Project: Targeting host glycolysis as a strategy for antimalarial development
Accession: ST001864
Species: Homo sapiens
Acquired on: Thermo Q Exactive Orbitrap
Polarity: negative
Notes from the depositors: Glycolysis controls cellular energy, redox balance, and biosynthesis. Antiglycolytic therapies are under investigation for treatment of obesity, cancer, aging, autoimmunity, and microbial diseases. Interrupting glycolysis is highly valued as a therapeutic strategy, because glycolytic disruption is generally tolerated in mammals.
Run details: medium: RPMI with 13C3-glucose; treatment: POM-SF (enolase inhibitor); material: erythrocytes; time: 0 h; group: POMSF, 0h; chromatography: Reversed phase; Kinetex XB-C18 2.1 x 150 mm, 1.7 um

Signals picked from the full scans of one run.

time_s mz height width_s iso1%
75 62.020 4.9e4 12 -
75 576.907 4.6e4 3 -
76 434.948 2.2e5 11 -
76 470.987 1.2e5 9 -
76 274.887 6.1e4 7 -
76 455.013 5.1e4 6 -
76 532.925 4.9e4 8 -
77 60.016 5.8e6 3 -
77 238.994 1.0e6 12 6
77 403.000 7.1e5 11 -
77 418.974 6.2e5 11 -
77 336.971 6.1e5 11 8
77 387.026 4.3e5 9 15
77 485.003 2.4e5 9 -
77 255.107 1.8e5 13 -
77 194.946 1.3e5 14 -
77 486.961 1.2e5 9 -
77 144.972 1.1e5 14 -
77 224.076 1.0e5 17 -
77 598.954 1.0e5 7 -
77 420.972 8.7e4 9 -
77 574.910 8.6e4 8 -
77 478.929 7.7e4 6 -
77 227.101 7.5e4 11 -
77 127.995 7.2e4 13 -
77 567.006 7.2e4 11 -
77 679.054 6.0e4 5 -
77 584.939 5.5e4 8 -
77 207.050 5.3e4 17 -
77 462.956 4.8e4 5 -
77 131.081 5.7e5 15 -
77 254.968 2.1e5 12 -
77 352.945 1.4e5 11 -
77 322.000 1.3e5 11 -
77 516.951 1.3e5 11 -
77 282.958 8.6e4 12 -
77 141.023 8.5e4 12 -
77 420.932 7.3e4 9 -
77 396.909 5.7e4 9 -
77 614.928 4.6e4 7 -
